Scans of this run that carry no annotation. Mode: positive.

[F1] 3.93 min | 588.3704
No.|ProductMz|Height
1|120.080|13.6
2|130.051|12.8
3|136.072|13.8
4|157.092|10.9
5|159.077|11.7
6|170.055|12.7
7|185.162|19.3
8|197.134|11.3
9|213.080|10.6
10|213.158|43.9
11|215.084|20.9
12|215.125|14.8
13|229.147|19.2
14|263.137|100.0
15|264.149|20.3
16|273.107|11.5
17|330.163|11.0
18|383.167|11.1

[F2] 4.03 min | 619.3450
No.|ProductMz|Height
1|120.079|86.6
2|121.082|8.0
3|129.100|6.3
4|191.116|7.6
5|219.112|15.2
6|261.122|100.0
7|262.125|17.9
8|276.134|31.0
9|332.159|78.0
10|333.161|14.5
11|389.180|47.3
12|390.184|10.9
13|393.970|8.5
14|455.989|6.7
15|475.993|9.0
16|477.990|14.9
17|540.005|35.5
18|558.016|11.7

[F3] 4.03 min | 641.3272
No.|ProductMz|Height
1|268.130|1.5
2|326.148|1.3
3|372.154|1.5
4|383.162|1.8
5|411.165|2.3
6|429.170|23.6
7|430.136|1.5
8|430.175|4.2
9|482.239|10.7
10|483.244|2.5
11|510.233|3.0
12|511.236|1.2
13|527.254|2.0
14|528.243|53.6
15|529.243|17.0
16|530.249|3.9
17|623.312|1.8
18|641.327|100.0

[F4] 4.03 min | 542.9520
No.|ProductMz|Height
1|129.100|8.3
2|136.074|23.7
3|175.119|7.9
4|180.101|8.2
5|189.086|8.1
6|201.122|100.0
7|202.128|13.7
8|217.081|14.5
9|229.111|10.4
10|229.158|5.2
11|249.159|8.4
12|251.095|5.5
13|284.162|5.8
14|380.145|12.9
15|405.214|10.5
16|518.293|14.7
17|541.313|8.2
18|541.357|7.1

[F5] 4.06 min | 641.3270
No.|ProductMz|Height
1|120.079|3.7
2|229.148|2.9
3|326.140|5.4
4|360.222|2.9
5|381.205|3.7
6|383.166|4.1
7|411.134|3.0
8|429.173|29.3
9|430.156|4.4
10|482.172|2.9
11|482.234|12.3
12|483.246|3.9
13|510.229|4.3
14|527.260|2.8
15|528.244|70.3
16|529.247|19.1
17|623.322|4.3
18|641.328|100.0

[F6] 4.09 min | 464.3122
No.|ProductMz|Height
1|95.047|13.0
2|95.059|10.5
3|95.087|10.1
4|110.073|10.3
5|124.090|12.1
6|168.076|95.8
7|169.079|12.0
8|175.110|10.9
9|182.098|8.7
10|202.123|9.9
11|233.173|10.4
12|391.287|22.0
13|392.285|8.7
14|414.234|9.0
15|445.189|11.0
16|446.304|9.0
17|447.314|8.4
18|464.310|100.0

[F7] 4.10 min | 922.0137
No.|ProductMz|Height
1|263.141|8.6
2|264.156|11.3
3|318.147|6.8
4|331.201|6.8
5|391.196|5.7
6|398.189|6.2
7|433.219|7.0
8|434.192|6.2
9|451.199|6.0
10|453.277|6.0
11|455.260|5.9
12|477.246|6.5
13|701.834|6.5
14|778.202|6.4
15|843.902|6.8
16|863.133|5.9
17|919.427|5.7
18|922.005|100.0

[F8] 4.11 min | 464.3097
No.|ProductMz|Height
1|95.060|17.1
2|134.099|6.8
3|147.105|6.6
4|151.109|6.3
5|168.075|100.0
6|169.077|7.8
7|170.089|6.2
8|175.058|5.9
9|195.087|6.4
10|203.140|6.0
11|235.175|7.4
12|391.263|10.1
13|391.297|14.4
14|392.299|6.9
15|446.273|7.6
16|446.301|7.4
17|462.223|6.7
18|464.310|80.0

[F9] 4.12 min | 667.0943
No.|ProductMz|Height
1|165.101|5.2
2|175.083|6.6
3|221.165|5.2
4|229.111|5.6
5|229.152|10.6
6|239.086|5.0
7|266.136|5.3
8|321.161|11.9
9|363.196|5.9
10|408.242|6.0
11|413.202|5.2
12|621.852|5.2
13|622.029|100.0
14|623.046|16.5
15|663.329|9.3
16|664.346|10.5
17|665.359|5.6
18|665.454|6.8

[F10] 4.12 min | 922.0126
No.|ProductMz|Height
1|199.175|5.1
2|275.158|4.5
3|276.101|4.6
4|282.034|4.9
5|342.228|5.8
6|386.176|4.8
7|511.302|4.8
8|522.292|4.5
9|552.223|7.3
10|556.280|7.5
11|559.264|6.3
12|575.284|5.9
13|622.025|4.9
14|831.103|5.0
15|906.499|6.7
16|919.444|7.9
17|920.466|4.5
18|922.019|100.0

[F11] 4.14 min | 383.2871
No.|ProductMz|Height
1|136.075|7.3
2|262.183|9.6
3|264.169|5.7
4|264.197|9.1
5|274.179|9.9
6|292.187|13.8
7|304.221|6.4
8|316.224|17.3
9|333.258|7.4
10|334.235|100.0
11|335.240|14.6
12|336.244|6.4
13|351.220|8.1
14|351.261|24.3
15|352.269|7.0
16|365.242|4.8
17|381.199|7.7
18|381.247|6.0

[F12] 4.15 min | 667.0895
No.|ProductMz|Height
1|120.078|10.3
2|129.102|7.5
3|201.122|5.6
4|205.096|5.8
5|229.144|8.1
6|261.161|5.6
7|321.129|6.2
8|324.135|5.8
9|394.184|5.7
10|535.324|5.7
11|570.217|6.0
12|621.919|9.8
13|622.028|100.0
14|623.031|11.5
15|649.361|7.0
16|664.308|5.8
17|665.279|7.3
18|665.362|9.7

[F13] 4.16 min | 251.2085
No.|ProductMz|Height
1|119.092|6.9
2|134.097|7.4
3|135.103|6.7
4|136.108|58.1
5|137.115|6.1
6|138.128|7.9
7|150.126|13.3
8|151.129|7.4
9|191.148|5.4
10|199.115|6.6
11|205.161|9.2
12|206.148|7.0
13|206.190|100.0
14|207.194|23.6
15|223.206|12.9
16|224.218|9.2
17|249.199|6.0
18|251.209|10.7

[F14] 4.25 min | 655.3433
No.|ProductMz|Height
1|266.142|3.1
2|326.127|3.4
3|326.145|3.5
4|395.222|4.8
5|429.097|3.6
6|429.169|27.6
7|430.134|3.2
8|430.182|8.5
9|496.225|9.1
10|496.264|8.4
11|497.238|3.4
12|524.260|3.7
13|541.272|4.3
14|542.256|57.5
15|543.263|17.8
16|544.260|3.4
17|609.327|4.2
18|655.346|100.0

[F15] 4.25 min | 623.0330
No.|ProductMz|Height
1|289.944|6.3
2|291.938|5.1
3|292.918|4.9
4|329.955|5.5
5|331.953|11.7
6|351.957|5.1
7|393.969|19.1
8|413.978|13.5
9|415.973|11.9
10|455.989|18.7
11|457.985|7.8
12|475.996|22.6
13|477.990|39.9
14|478.985|4.9
15|540.006|100.0
16|541.008|13.0
17|558.017|30.0
18|623.030|98.6

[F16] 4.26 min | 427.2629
No.|ProductMz|Height
1|95.081|6.6
2|105.069|11.2
3|110.071|9.6
4|111.044|6.9
5|121.063|6.6
6|129.105|6.9
7|133.098|10.2
8|175.108|11.0
9|195.092|7.5
10|209.131|6.6
11|240.083|6.8
12|294.132|7.0
13|320.198|7.1
14|342.258|6.9
15|365.187|8.2
16|392.259|6.6
17|425.271|10.2
18|427.266|100.0

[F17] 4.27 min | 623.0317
No.|ProductMz|Height
1|287.947|6.8
2|289.944|8.8
3|291.939|6.4
4|331.951|17.2
5|351.956|12.6
6|373.965|6.9
7|393.969|26.3
8|413.980|15.0
9|415.972|11.4
10|455.989|23.1
11|457.984|7.1
12|475.993|23.0
13|477.988|44.8
14|478.976|7.4
15|540.006|100.0
16|541.009|17.3
17|558.019|34.8
18|623.031|98.5

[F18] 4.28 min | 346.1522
No.|ProductMz|Height
1|120.082|7.2
2|144.083|10.2
3|145.108|6.3
4|156.073|6.6
5|171.090|16.5
6|173.120|6.5
7|176.069|6.4
8|182.087|6.7
9|195.108|8.8
10|198.146|9.3
11|202.127|7.0
12|211.117|8.4
13|313.139|7.9
14|316.153|7.8
15|318.122|100.0
16|319.075|6.5
17|319.124|25.8
18|346.151|80.8

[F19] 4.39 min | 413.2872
No.|ProductMz|Height
1|120.077|64.0
2|130.069|65.7
3|131.077|68.6
4|132.083|66.3
5|143.081|64.0
6|147.072|100.0
7|166.094|59.9
8|175.121|66.3
9|190.083|66.9
10|202.081|62.2
11|222.112|58.1
12|238.091|65.7
13|245.160|61.0
14|302.210|59.9
15|330.243|71.0
16|395.275|63.4
17|411.193|88.4
18|411.243|80.8

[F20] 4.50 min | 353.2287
No.|ProductMz|Height
1|115.053|7.6
2|130.080|7.4
3|131.083|11.7
4|151.112|10.8
5|155.082|10.9
6|162.114|8.5
7|191.120|7.1
8|217.102|9.6
9|237.186|7.1
10|274.220|10.3
11|288.191|22.4
12|289.183|9.0
13|302.213|8.8
14|320.222|100.0
15|321.211|7.5
16|334.246|11.2
17|351.213|14.2
18|351.252|14.2

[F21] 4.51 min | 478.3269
No.|ProductMz|Height
1|95.058|22.5
2|110.067|9.7
3|120.074|13.9
4|147.081|7.9
5|168.077|100.0
6|169.074|8.2
7|172.114|7.2
8|175.117|11.1
9|204.141|8.4
10|209.124|7.2
11|269.070|8.6
12|340.154|8.0
13|405.304|11.4
14|446.221|8.2
15|459.263|7.2
16|475.348|7.7
17|476.297|11.0
18|478.326|57.8

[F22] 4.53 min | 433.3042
No.|ProductMz|Height
1|110.074|10.6
2|147.105|6.8
3|156.073|9.1
4|173.125|4.6
5|191.121|6.2
6|203.159|4.6
7|217.133|6.2
8|274.200|8.7
9|304.178|4.8
10|358.268|4.8
11|414.233|4.8
12|415.290|11.2
13|416.265|6.3
14|416.289|6.3
15|417.308|6.6
16|431.236|5.8
17|431.276|8.8
18|433.305|100.0

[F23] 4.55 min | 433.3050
No.|ProductMz|Height
1|105.070|6.2
2|110.071|8.6
3|149.093|5.8
4|161.111|5.7
5|193.128|6.6
6|217.131|6.9
7|235.155|5.7
8|289.198|7.3
9|348.253|5.7
10|361.256|5.9
11|415.287|8.6
12|416.292|5.9
13|417.316|8.0
14|418.302|6.4
15|431.203|8.5
16|431.241|13.5
17|431.293|7.3
18|433.305|100.0

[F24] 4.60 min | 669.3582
No.|ProductMz|Height
1|280.134|0.9
2|280.154|1.3
3|308.139|1.0
4|308.184|1.2
5|326.134|1.3
6|338.208|2.4
7|383.164|2.7
8|409.242|4.4
9|410.246|1.3
10|496.241|5.0
11|497.254|1.7
12|556.311|2.0
13|621.931|1.6
14|622.024|12.7
15|623.027|1.8
16|651.343|2.7
17|652.346|1.3
18|669.358|100.0

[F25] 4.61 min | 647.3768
No.|ProductMz|Height
1|120.055|5.5
2|120.078|49.6
3|143.114|4.8
4|146.116|10.0
5|191.119|4.3
6|219.114|12.5
7|259.198|4.1
8|261.122|100.0
9|262.123|12.4
10|276.132|27.8
11|277.135|4.9
12|304.166|8.2
13|332.089|4.5
14|332.158|64.6
15|333.168|13.4
16|361.215|4.1
17|389.181|45.8
18|390.173|10.6

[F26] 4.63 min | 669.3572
No.|ProductMz|Height
1|168.067|0.9
2|184.072|1.0
3|193.106|1.1
4|326.148|1.3
5|338.206|3.0
6|373.208|1.0
7|383.142|2.5
8|409.239|3.2
9|496.181|1.0
10|496.256|6.2
11|539.993|1.1
12|556.306|1.2
13|557.317|1.0
14|621.927|1.9
15|622.032|10.8
16|623.038|1.7
17|651.347|2.6
18|669.357|100.0

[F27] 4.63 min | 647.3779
No.|ProductMz|Height
1|120.078|72.2
2|146.115|16.8
3|191.122|12.1
4|219.110|14.1
5|261.123|100.0
6|262.121|17.9
7|276.129|28.2
8|277.139|8.1
9|304.151|9.4
10|319.167|5.9
11|332.160|90.8
12|333.155|16.9
13|344.151|6.0
14|361.216|6.8
15|389.182|63.8
16|390.176|20.9
17|587.238|5.7
18|645.371|6.9

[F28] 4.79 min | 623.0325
No.|ProductMz|Height
1|269.935|6.9
2|290.927|6.4
3|331.954|16.3
4|333.950|6.8
5|351.963|10.7
6|353.957|6.9
7|393.962|21.1
8|413.977|13.9
9|415.973|10.9
10|455.988|22.3
11|457.983|6.8
12|475.990|27.8
13|477.989|45.9
14|539.912|6.2
15|540.006|100.0
16|541.006|10.1
17|558.017|34.1
18|623.030|80.8

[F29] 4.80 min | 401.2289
No.|ProductMz|Height
1|95.086|7.8
2|105.074|10.2
3|129.070|6.6
4|135.107|8.9
5|139.074|7.3
6|146.115|6.2
7|163.077|7.0
8|195.136|7.0
9|197.139|6.5
10|235.173|6.3
11|254.206|6.2
12|300.210|8.2
13|332.261|6.1
14|368.199|6.1
15|383.215|8.9
16|385.267|7.4
17|399.237|10.9
18|401.230|100.0

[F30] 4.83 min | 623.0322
No.|ProductMz|Height
1|287.949|5.0
2|289.943|8.6
3|331.951|13.5
4|333.947|4.7
5|351.959|5.7
6|373.958|5.6
7|393.969|23.8
8|413.974|15.4
9|415.966|14.7
10|455.988|19.0
11|457.981|9.3
12|475.992|25.3
13|477.994|40.3
14|478.989|7.4
15|540.005|100.0
16|541.014|9.3
17|558.021|28.3
18|623.030|99.9

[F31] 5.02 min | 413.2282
No.|ProductMz|Height
1|97.099|4.3
2|98.984|100.0
3|111.117|4.2
4|147.103|4.4
5|155.010|7.3
6|173.020|31.5
7|184.073|4.3
8|186.124|4.1
9|187.091|4.6
10|196.209|6.7
11|202.112|4.0
12|256.146|5.6
13|322.308|14.4
14|323.313|16.9
15|331.298|6.0
16|393.381|4.7
17|411.213|4.0
18|411.275|4.2

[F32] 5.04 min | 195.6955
No.|ProductMz|Height
1|105.068|43.1
2|107.048|43.1
3|109.064|24.8
4|123.091|27.8
5|135.041|67.3
6|136.099|34.6
7|137.057|35.9
8|149.097|32.7
9|149.112|48.4
10|151.113|26.1
11|163.097|25.2
12|163.123|53.6
13|164.134|28.8
14|177.135|69.9
15|190.149|60.1
16|191.153|100.0
17|192.159|36.6
18|194.118|89.2

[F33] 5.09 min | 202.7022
No.|ProductMz|Height
1|95.057|9.5
2|106.993|7.5
3|119.086|16.0
4|121.094|15.4
5|135.092|22.1
6|136.101|23.7
7|137.106|12.2
8|149.107|32.4
9|159.123|7.5
10|162.135|11.9
11|163.116|14.8
12|175.118|9.0
13|176.131|9.2
14|177.137|11.8
15|182.101|8.9
16|191.155|100.0
17|192.162|10.5
18|201.127|10.6

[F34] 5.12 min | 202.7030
No.|ProductMz|Height
1|97.092|11.7
2|123.048|10.5
3|135.089|38.3
4|136.089|13.8
5|163.126|9.2
6|164.131|10.7
7|164.947|10.5
8|177.143|12.5
9|179.115|9.1
10|182.108|15.6
11|189.127|13.2
12|191.155|100.0
13|192.158|30.8
14|201.134|8.9

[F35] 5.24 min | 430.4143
No.|ProductMz|Height
1|107.077|2.5
2|109.097|2.5
3|117.071|3.1
4|131.083|3.0
5|137.045|4.7
6|150.078|4.3
7|169.095|2.5
8|184.071|3.3
9|185.136|2.6
10|188.073|3.1
11|195.121|3.4
12|221.173|2.8
13|345.326|59.0
14|346.327|18.8
15|347.333|5.2
16|428.291|3.5
17|428.324|3.5
18|430.415|100.0

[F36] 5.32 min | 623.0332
No.|ProductMz|Height
1|247.929|4.9
2|290.924|6.7
3|325.315|5.3
4|331.955|10.4
5|351.962|10.6
6|352.944|5.3
7|373.955|7.0
8|393.970|20.8
9|413.974|12.6
10|415.973|17.5
11|455.991|23.1
12|457.985|7.3
13|475.990|16.7
14|477.990|41.0
15|540.007|100.0
16|541.008|15.1
17|558.017|32.3
18|623.030|90.3

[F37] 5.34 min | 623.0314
No.|ProductMz|Height
1|290.927|5.7
2|291.939|5.5
3|331.950|13.8
4|339.334|5.2
5|351.960|13.0
6|373.963|8.5
7|393.968|26.3
8|395.969|6.3
9|413.974|13.4
10|415.971|14.9
11|455.989|22.3
12|457.969|5.4
13|475.992|24.5
14|477.990|37.3
15|540.004|100.0
16|541.009|15.5
17|558.017|28.7
18|623.033|97.3

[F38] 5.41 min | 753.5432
No.|ProductMz|Height
1|322.308|10.7
2|339.335|100.0
3|340.338|28.3
4|341.335|2.9
5|413.238|2.3
6|415.239|3.4
7|437.193|7.4

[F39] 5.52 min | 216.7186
No.|ProductMz|Height
1|105.067|39.7
2|117.068|25.6
3|121.093|36.9
4|123.059|23.7
5|132.985|23.0
6|134.996|24.3
7|135.090|35.3
8|136.100|33.4
9|145.040|22.7
10|147.105|22.1
11|150.111|56.8
12|176.137|34.7
13|187.114|22.4
14|191.150|100.0
15|204.152|34.1
16|205.173|33.8
17|209.054|22.7
18|215.154|24.6

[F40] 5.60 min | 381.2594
No.|ProductMz|Height
1|150.091|3.6
2|153.089|2.6
3|184.070|4.7
4|197.136|3.9
5|209.113|3.7
6|251.169|4.0
7|324.317|2.3
8|329.165|2.4
9|348.206|2.2
10|361.316|4.9
11|362.157|2.6
12|364.333|3.1
13|365.216|2.3
14|365.350|2.8
15|379.228|2.3
16|379.265|2.3
17|379.322|3.3
18|381.258|100.0

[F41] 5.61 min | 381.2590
No.|ProductMz|Height
1|107.087|2.0
2|119.082|2.3
3|139.085|2.6
4|145.099|1.9
5|149.088|2.5
6|175.109|1.9
7|178.116|1.9
8|184.069|4.8
9|304.287|2.5
10|320.177|2.0
11|321.300|2.3
12|336.307|2.1
13|348.325|2.2
14|361.322|3.5
15|364.325|3.5
16|379.236|3.5
17|379.357|3.9
18|381.258|100.0

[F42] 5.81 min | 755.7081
No.|ProductMz|Height
1|367.365|14.8
2|368.374|5.7
3|389.224|5.1
4|389.347|100.0
5|390.351|23.4
6|391.247|2.9
7|391.362|13.8
8|392.368|2.1

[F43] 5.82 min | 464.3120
No.|ProductMz|Height
1|95.084|20.0
2|98.981|100.0
3|104.101|28.8
4|107.081|15.1
5|109.099|26.3
6|124.995|20.0
7|136.070|21.4
8|153.037|13.4
9|155.008|32.9
10|165.055|17.6
11|173.017|44.8
12|184.074|92.1
13|290.285|12.9
14|294.280|28.5
15|380.327|25.3
16|381.327|22.7
17|462.377|15.5
18|464.307|13.5

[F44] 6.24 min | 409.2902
No.|ProductMz|Height
1|95.079|3.6
2|119.057|2.8
3|129.066|2.9
4|144.072|4.8
5|148.002|4.0
6|157.098|2.7
7|168.131|3.4
8|175.147|2.9
9|184.070|4.8
10|188.068|3.4
11|331.298|2.3
12|348.325|3.6
13|390.223|2.2
14|390.368|16.8
15|391.370|7.1
16|407.282|3.3
17|407.367|8.0
18|409.289|100.0

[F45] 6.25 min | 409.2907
No.|ProductMz|Height
1|144.073|6.9
2|148.002|8.0
3|177.155|3.2
4|178.081|3.0
5|184.070|7.8
6|188.066|3.3
7|219.134|2.4
8|237.143|4.0
9|375.334|3.8
10|378.311|3.0
11|382.283|2.6
12|390.374|19.9
13|391.372|9.5
14|407.240|2.5
15|407.300|3.8
16|407.346|5.9
17|407.383|8.0
18|409.291|100.0

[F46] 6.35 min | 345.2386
No.|ProductMz|Height
1|95.084|58.2
2|105.068|67.2
3|107.087|100.0
4|109.098|95.2
5|119.086|59.9
6|123.117|44.9
7|125.097|54.8
8|130.057|42.1
9|133.098|82.2
10|147.113|60.4
11|149.064|53.4
12|159.115|50.8
13|173.117|49.7
14|184.067|51.4
15|215.172|55.4
16|217.191|60.7
17|277.211|70.9
18|343.321|60.7

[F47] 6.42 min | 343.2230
No.|ProductMz|Height
1|105.071|71.5
2|107.082|53.4
3|109.065|58.5
4|124.995|100.0
5|131.081|82.9
6|137.095|50.2
7|145.096|49.7
8|147.082|50.8
9|164.114|58.5
10|171.118|56.0
11|179.107|100.0
12|184.073|91.7
13|187.111|90.7
14|194.092|74.1
15|264.267|68.9
16|327.082|59.1
17|328.293|58.5
18|343.218|72.0

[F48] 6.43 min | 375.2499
No.|ProductMz|Height
1|97.098|6.2
2|102.051|6.3
3|119.086|8.3
4|120.079|11.1
5|125.095|6.4
6|129.073|7.9
7|149.128|6.3
8|169.121|7.2
9|179.149|6.5
10|213.145|6.3
11|310.198|6.2
12|328.197|8.1
13|356.316|7.4
14|373.188|6.3
15|373.229|25.2
16|373.291|23.9
17|373.349|100.0
18|375.245|33.7

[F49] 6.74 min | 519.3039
No.|ProductMz|Height
1|176.991|100.0
2|177.994|4.5
3|195.001|86.8
4|196.004|5.7
5|251.030|3.9
6|279.194|4.2
7|365.300|19.8
8|366.308|5.0
9|427.256|35.4
10|428.259|9.6
11|429.255|3.2
12|445.264|15.6
13|501.298|4.2
14|516.484|17.6
15|517.391|4.5
16|517.420|5.1
17|517.471|9.4
18|519.302|85.1

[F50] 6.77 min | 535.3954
No.|ProductMz|Height
1|104.105|28.6
2|124.999|7.1
3|184.072|35.8
4|185.077|2.5
5|279.121|2.3
6|279.192|100.0
7|280.195|13.2
8|473.294|2.9
9|533.390|2.1
10|535.393|2.9

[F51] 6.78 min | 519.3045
No.|ProductMz|Height
1|176.990|92.2
2|177.992|10.0
3|195.001|92.4
4|196.002|8.2
5|279.192|7.0
6|365.297|25.0
7|366.304|8.1
8|427.260|46.0
9|428.245|10.8
10|445.258|20.8
11|446.281|10.3
12|516.377|7.9
13|516.434|17.9
14|516.488|37.4
15|517.368|10.7
16|517.439|9.4
17|517.490|26.8
18|519.303|100.0

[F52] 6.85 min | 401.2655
No.|ProductMz|Height
1|105.064|4.2
2|120.080|29.1
3|121.084|4.1
4|121.101|4.4
5|145.099|5.0
6|149.096|4.5
7|159.111|6.6
8|166.086|7.9
9|181.100|5.4
10|213.159|4.8
11|215.178|4.2
12|293.222|5.1
13|311.237|4.6
14|398.322|6.4
15|398.372|19.7
16|399.305|100.0
17|399.379|23.4
18|401.265|26.0

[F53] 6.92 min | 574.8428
No.|ProductMz|Height
1|166.049|4.1
2|173.125|5.6
3|184.073|9.9
4|213.088|4.5
5|238.208|5.8
6|256.225|100.0
7|257.228|15.1
8|258.228|4.8
9|269.032|9.6
10|284.219|21.0
11|307.219|5.7
12|320.283|4.1
13|412.276|3.8
14|441.237|5.0
15|513.331|16.4
16|571.527|5.7
17|572.412|10.3
18|572.465|9.9

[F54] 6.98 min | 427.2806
No.|ProductMz|Height
1|103.056|7.0
2|105.067|3.6
3|107.076|2.8
4|120.079|100.0
5|121.084|9.0
6|131.048|2.4
7|131.084|2.6
8|135.117|4.5
9|145.094|2.9
10|166.050|3.8
11|166.085|21.0
12|186.058|2.5
13|188.067|3.1
14|202.081|3.2
15|424.389|6.1
16|425.364|3.7
17|425.400|6.0
18|427.284|36.7

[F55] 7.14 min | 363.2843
No.|ProductMz|Height
1|95.082|1.8
2|96.081|1.2
3|112.076|1.3
4|121.092|1.2
5|134.091|1.2
6|134.112|1.2
7|140.070|2.4
8|143.089|1.3
9|168.078|1.2
10|168.101|3.3
11|175.147|1.3
12|344.108|1.3
13|344.330|35.6
14|345.323|11.2
15|346.277|1.2
16|361.252|1.6
17|361.367|1.6
18|363.285|100.0

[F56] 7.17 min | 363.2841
No.|ProductMz|Height
1|105.063|2.3
2|119.083|2.8
3|121.099|3.7
4|135.116|4.9
5|165.128|2.1
6|168.095|2.5
7|176.082|2.4
8|189.137|2.4
9|207.152|3.6
10|207.179|2.2
11|330.232|2.3
12|344.245|2.5
13|344.327|45.8
14|345.326|9.4
15|346.272|2.9
16|361.248|2.3
17|361.272|2.6
18|363.285|100.0

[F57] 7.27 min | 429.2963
No.|ProductMz|Height
1|103.052|4.7
2|109.098|2.2
3|120.079|100.0
4|121.084|11.1
5|131.048|3.9
6|133.097|2.1
7|149.060|3.5
8|166.084|31.5
9|167.090|3.6
10|426.413|3.9
11|427.410|5.2
12|429.299|13.1

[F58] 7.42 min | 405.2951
No.|ProductMz|Height
1|103.053|3.5
2|120.079|100.0
3|121.082|10.6
4|131.046|3.7
5|149.061|4.9
6|166.054|3.9
7|166.084|30.8
8|167.089|5.7
9|384.315|2.7
10|384.361|17.5
11|385.298|3.4
12|385.364|27.2
13|386.367|3.2
14|403.312|2.1
15|405.292|15.8

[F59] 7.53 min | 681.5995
No.|ProductMz|Height
1|335.254|9.6
2|336.258|9.1
3|339.285|39.8
4|340.287|8.1
5|363.282|2.5
6|365.301|100.0
7|366.306|25.0
8|367.306|4.1

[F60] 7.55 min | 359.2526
No.|ProductMz|Height
1|105.068|7.6
2|107.087|7.7
3|109.100|5.1
4|119.089|5.6
5|120.081|4.1
6|131.085|3.9
7|133.104|4.5
8|159.117|5.7
9|173.125|4.1
10|175.147|8.2
11|185.140|3.8
12|187.144|9.4
13|201.134|3.8
14|201.162|4.9
15|215.181|6.0
16|357.235|4.7
17|357.270|5.3
18|359.254|100.0

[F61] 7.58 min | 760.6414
No.|ProductMz|Height
1|184.072|9.1
2|365.300|23.5
3|366.303|5.6
4|418.326|100.0
5|419.329|26.1
6|420.330|3.4
7|421.326|13.6
8|422.330|2.3

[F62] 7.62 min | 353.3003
No.|ProductMz|Height
1|112.071|10.4
2|121.061|6.2
3|121.096|13.9
4|138.091|11.1
5|146.104|8.5
6|184.054|8.2
7|186.149|10.2
8|191.136|7.3
9|205.130|6.2
10|208.155|7.1
11|280.282|8.6
12|289.087|6.2
13|312.284|36.1
14|313.300|6.2
15|334.314|34.8
16|335.308|19.7
17|337.272|7.4
18|353.297|100.0

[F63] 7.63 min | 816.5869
No.|ProductMz|Height
1|146.980|22.2
2|184.072|95.0
3|185.075|4.3
4|418.320|3.7
5|472.280|100.0
6|473.283|37.0
7|474.284|8.1
8|611.542|7.2
9|612.546|3.7
10|633.516|16.2
11|634.523|6.7
12|755.496|4.6
13|756.495|2.9
14|757.513|35.5
15|758.516|17.7
16|759.521|4.8
17|814.577|2.6
18|816.582|15.4

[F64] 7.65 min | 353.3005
No.|ProductMz|Height
1|97.046|8.3
2|101.061|6.9
3|109.055|7.3
4|125.086|6.6
5|149.128|6.5
6|151.100|8.1
7|152.074|7.2
8|154.117|9.2
9|175.151|9.1
10|184.076|16.6
11|280.259|7.4
12|312.301|16.7
13|313.285|10.4
14|316.268|6.3
15|334.308|37.9
16|335.277|10.1
17|351.189|10.4
18|353.304|100.0

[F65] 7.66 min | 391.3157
No.|ProductMz|Height
1|95.082|2.6
2|112.107|2.7
3|120.084|2.9
4|135.109|3.0
5|140.042|3.4
6|140.072|4.8
7|149.022|4.0
8|182.098|3.1
9|184.065|2.6
10|189.163|2.8
11|206.142|3.1
12|346.312|2.6
13|372.334|7.4
14|372.365|11.7
15|373.360|4.2
16|374.377|4.1
17|389.273|4.9
18|391.315|100.0

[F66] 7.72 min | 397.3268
No.|ProductMz|Height
1|97.098|6.4
2|109.096|4.4
3|111.082|8.4
4|121.103|17.6
5|122.100|7.3
6|125.003|4.5
7|131.086|8.2
8|132.100|32.3
9|133.101|7.8
10|135.081|5.1
11|158.065|4.5
12|161.132|5.2
13|184.079|5.4
14|189.157|4.8
15|191.094|5.8
16|382.343|6.5
17|395.304|11.0
18|397.328|100.0

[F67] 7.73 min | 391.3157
No.|ProductMz|Height
1|122.056|5.6
2|135.077|14.5
3|135.115|6.9
4|138.091|5.5
5|143.081|5.5
6|149.136|6.4
7|165.102|6.7
8|177.130|8.9
9|191.142|6.0
10|278.274|7.6
11|330.247|17.8
12|348.247|21.3
13|361.269|18.8
14|362.279|6.5
15|372.362|17.5
16|376.308|6.1
17|389.312|8.7
18|391.315|100.0

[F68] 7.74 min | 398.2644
No.|ProductMz|Height
1|95.087|9.6
2|111.078|10.9
3|121.099|11.7
4|132.101|16.4
5|133.102|14.0
6|147.118|7.3
7|163.142|7.2
8|169.101|7.1
9|187.115|6.9
10|187.144|7.1
11|247.231|12.6
12|275.241|9.7
13|324.229|9.5
14|329.288|7.2
15|365.313|8.4
16|382.355|10.3
17|396.289|18.6
18|398.267|100.0

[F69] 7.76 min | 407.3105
No.|ProductMz|Height
1|97.093|5.5
2|109.103|12.7
3|135.069|4.5
4|135.111|4.6
5|146.086|10.4
6|146.116|100.0
7|147.121|15.8
8|177.156|4.6
9|179.116|4.5
10|184.077|15.2
11|203.089|4.6
12|279.178|4.9
13|295.151|9.7
14|356.263|4.5
15|387.378|5.6
16|404.287|5.0
17|405.313|10.4
18|407.310|58.5

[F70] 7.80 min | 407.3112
No.|ProductMz|Height
1|109.098|11.3
2|122.104|6.7
3|132.099|10.9
4|146.116|47.3
5|176.034|6.4
6|184.076|10.5
7|295.131|5.8
8|360.340|6.8
9|363.264|6.5
10|374.276|9.1
11|378.254|6.5
12|386.368|16.9
13|387.382|16.5
14|388.294|9.1
15|405.259|7.2
16|405.296|6.2
17|405.344|10.5
18|407.306|100.0

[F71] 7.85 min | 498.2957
No.|ProductMz|Height
1|98.983|5.6
2|112.087|2.3
3|133.097|2.3
4|173.142|2.4
5|183.055|2.6
6|184.044|3.0
7|184.067|6.7
8|188.069|3.2
9|237.200|3.0
10|240.266|3.8
11|354.318|2.7
12|466.259|2.3
13|495.341|4.2
14|495.441|2.2
15|496.345|8.9
16|496.405|8.9
17|496.487|100.0
18|498.297|46.8

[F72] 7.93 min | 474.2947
No.|ProductMz|Height
1|98.985|6.5
2|120.084|5.8
3|135.069|4.0
4|138.057|4.9
5|143.081|4.4
6|164.144|4.1
7|169.100|4.3
8|184.072|4.4
9|201.148|4.0
10|211.144|7.2
11|234.116|4.7
12|444.335|5.5
13|456.379|4.5
14|472.273|4.6
15|472.347|9.0
16|472.414|6.9
17|472.472|5.3
18|474.296|100.0

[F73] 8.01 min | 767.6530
No.|ProductMz|Height
1|184.072|16.7
2|367.316|100.0
3|368.319|23.0
4|369.323|2.9
5|423.340|6.4
6|424.281|5.1

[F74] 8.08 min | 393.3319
No.|ProductMz|Height
1|121.076|5.1
2|121.103|6.4
3|130.119|4.4
4|141.068|4.6
5|149.018|5.7
6|181.100|4.5
7|185.048|4.0
8|211.149|3.7
9|251.993|3.6
10|317.239|3.5
11|359.307|3.5
12|362.286|3.3
13|363.278|8.4
14|373.280|4.0
15|374.338|8.2
16|375.343|6.3
17|391.329|12.7
18|393.332|100.0

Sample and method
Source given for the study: animalia
Mass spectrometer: maXis
Preparation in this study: Bile extracts, positive mode LC-MS/MS on a Bruker maXis instrument.
Method: positive mode LC-MS/MS, maXis
Material: intestine
Study: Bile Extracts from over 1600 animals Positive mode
